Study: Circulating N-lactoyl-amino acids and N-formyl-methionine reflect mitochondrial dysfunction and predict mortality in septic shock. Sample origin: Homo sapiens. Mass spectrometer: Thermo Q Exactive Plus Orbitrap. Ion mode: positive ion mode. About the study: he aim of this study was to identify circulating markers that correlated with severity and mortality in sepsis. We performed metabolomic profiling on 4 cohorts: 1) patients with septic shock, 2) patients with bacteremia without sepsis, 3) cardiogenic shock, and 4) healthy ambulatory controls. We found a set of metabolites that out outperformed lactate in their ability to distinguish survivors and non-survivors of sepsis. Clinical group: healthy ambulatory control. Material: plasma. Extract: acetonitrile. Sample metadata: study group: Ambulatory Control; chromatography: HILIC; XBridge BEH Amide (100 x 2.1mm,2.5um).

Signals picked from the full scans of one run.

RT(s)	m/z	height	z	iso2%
279	328.139	3.8e5	-	-
279	262.178	3.3e5	-	-
279	74.096	2.9e5	-	-
279	236.162	2.6e5	-	-
279	350.121	2.0e5	-	-
279	141.066	1.2e5	-	-
279	90.091	1.1e5	-	-
279	128.107	9.8e4	-	-
280	144.094	9.1e5	-	-
280	144.110	8.5e5	-	-
280	128.953	7.9e5	-	-
280	182.058	7.8e5	-	-
280	144.111	6.6e5	-	-
280	144.159	6.2e5	-	-
280	144.083	4.0e5	-	-
280	104.142	2.0e5	-	-
280	117.389	1.8e5	-	-
280	334.159	1.7e5	-	-
280	248.199	1.5e5	-	-
280	71.073	6.1e4	-	-
281	118.043	8.0e5	-	-
281	144.044	6.3e5	-	-
281	118.130	6.1e5	-	-
281	144.161	4.8e5	-	-
281	152.068	4.7e5	-	-
281	144.122	3.2e5	-	-
281	190.107	2.2e5	-	-
281	110.071	1.3e5	-	-
283	156.077	1.1e6	-	-
283	118.123	2.5e5	-	-
283	97.040	7.7e4	-	-
284	433.031	8.3e5	1	-
284	178.086	5.1e5	-	-
284	217.064	2.3e5	-	-
284	203.151	1.9e5	-	-
285	91.054	8.1e5	1	-
285	239.046	4.5e5	-	-
285	177.134	3.5e5	-	-
285	258.108	3.1e5	-	-
285	126.066	2.2e5	-	-
286	228.010	9.8e5	-	-
286	427.023	7.3e5	1	-
286	799.110	6.8e5	1	-
286	226.045	5.2e5	-	-
286	118.066	4.5e5	-	-
286	244.079	4.0e5	-	-
286	183.078	3.8e5	-	-
286	348.068	3.7e5	-	-
286	148.114	3.4e5	-	-
286	243.984	2.4e5	-	-
286	638.052	2.3e5	-	-
286	107.049	2.2e5	-	-
286	363.155	2.2e5	-	-
286	206.028	2.1e5	-	-
286	137.060	1.8e5	-	-
286	449.005	1.5e5	-	-
286	103.054	1.4e5	-	-
286	636.086	1.4e5	-	-
286	201.160	1.4e5	-	-
286	323.000	1.4e5	-	-
286	185.004	1.3e5	-	-
286	137.072	1.1e5	-	-
286	443.109	1.1e5	-	-
286	188.070	9.5e4	-	-
286	144.066	8.5e4	-	-
286	387.102	8.4e4	-	-
286	141.041	6.1e4	-	-
286	176.111	4.3e4	-	-
287	95.049	8.8e5	-	-
287	118.065	4.4e5	-	-
287	121.065	2.8e5	-	-
287	134.118	2.4e5	-	-
287	843.072	1.5e5	-	-
287	220.037	1.3e5	-	-
287	815.082	1.2e5	-	-
287	494.079	1.0e5	-	-
287	132.044	1.0e5	-	-
287	389.067	9.7e4	-	-
287	594.088	9.3e4	-	-
287	109.065	7.9e4	-	-
287	260.160	5.6e4	-	-
289	241.079	2.7e5	-	-
289	246.095	2.6e5	-	-
289	349.073	2.5e5	-	-
289	306.030	1.9e5	-	-
289	216.027	9.5e4	-	-
289	339.141	7.7e4	-	-
289	190.025	7.1e4	-	-
289	101.071	7.1e4	-	-
289	385.003	6.6e4	-	-
290	391.101	8.5e5	1	-
290	279.084	6.8e5	-	-
290	307.026	6.8e5	-	-
290	245.948	3.7e5	-	-
290	407.075	2.6e5	-	-
290	242.113	2.5e5	-	-
290	160.037	2.4e5	-	-
290	196.108	2.3e5	-	-
290	495.075	2.3e5	-	-
290	390.105	2.2e5	-	-
290	408.074	1.9e5	-	-
290	221.076	1.8e5	-	-
290	181.046	1.4e5	-	-
290	385.070	1.4e5	-	-
290	223.965	1.2e5	-	-
290	291.105	1.2e5	-	-
290	194.102	7.8e4	-	-
290	139.051	7.3e4	-	-
290	189.123	5.6e4	-	-
290	124.039	5.3e4	-	-
290	96.044	5.1e4	-	-
290	172.096	5.0e4	-	-
291	204.056	5.6e5	-	-
291	136.043	4.7e5	-	-
291	316.982	3.7e5	-	-
291	201.984	3.0e5	-	-
291	118.076	2.8e5	-	-
291	170.079	2.2e5	-	-
291	337.109	2.2e5	-	-
291	116.082	2.0e5	-	-
291	187.108	1.6e5	-	-
291	337.142	1.3e5	-	-
291	206.150	9.8e4	-	-
291	198.021	9.5e4	-	-
291	212.114	8.3e4	-	-
291	147.113	6.5e4	-	-
291	118.789	5.4e4	-	-
291	327.008	4.9e4	-	-
291	115.050	4.8e4	-	-
291	89.035	4.0e4	-	-
292	74.024	7.3e5	-	-
292	80.049	6.4e5	-	-
292	118.043	5.7e5	-	-
292	162.050	3.3e5	-	-
292	234.027	2.8e5	-	-
292	157.097	2.2e5	-	-
292	73.078	2.1e5	-	-
292	159.113	1.7e5	-	-
292	307.095	1.7e5	-	-
292	222.079	1.2e5	-	-
292	236.022	1.1e5	-	-
292	237.087	1.1e5	-	-
292	98.071	9.5e4	-	-
292	422.010	8.8e4	-	-
292	130.159	6.2e4	-	-
292	328.067	5.9e4	-	-
292	126.055	5.1e4	-	-
292	146.060	4.8e4	-	-
293	398.033	1.2e6	-	-
293	493.130	8.6e5	-	-
293	118.044	4.9e5	-	-
293	118.130	4.3e5	-	-
293	273.018	3.9e5	-	-
293	315.127	3.8e5	-	-
293	545.030	3.7e5	-	-
293	98.035	3.5e5	-	-
293	118.101	3.4e5	-	-
293	525.043	2.6e5	-	-
293	115.061	2.5e5	-	-
293	659.053	2.5e5	-	-
293	161.094	2.2e5	-	-
293	124.087	1.8e5	-	-
293	400.028	1.8e5	-	-
293	166.087	1.7e5	-	-
293	96.081	1.3e5	-	-
293	368.116	1.3e5	-	-
293	797.054	1.2e5	-	-
293	421.127	1.1e5	-	-
293	482.522	1.0e5	-	-
293	159.064	9.0e4	-	-
293	650.058	7.7e4	-	-
293	733.549	7.1e4	-	-
293	444.310	5.5e4	-	-
293	245.149	5.4e4	-	-
294	108.011	7.6e5	-	-
294	158.081	6.1e5	-	-
294	127.021	4.8e5	-	-
294	618.144	4.4e5	1	-
294	143.049	4.0e5	-	-
294	648.062	3.9e5	-	-
294	130.050	3.8e5	-	-
294	501.065	3.0e5	-	-
294	585.555	2.7e5	-	-
294	596.546	2.5e5	1	-
294	743.159	2.4e5	-	-
294	376.051	2.2e5	-	-
294	127.019	2.1e5	-	-
294	534.038	1.8e5	-	-
294	460.540	1.4e5	-	-
294	710.569	1.4e5	-	-
294	134.081	1.3e5	-	-
294	176.092	1.2e5	-	-
294	99.067	1.2e5	-	-
294	283.082	1.1e5	-	-
294	301.118	1.1e5	-	-
294	146.980	8.1e4	-	-
294	533.110	7.6e4	-	-
294	477.212	7.3e4	-	-
294	245.124	7.1e4	-	-
294	225.207	5.9e4	-	-
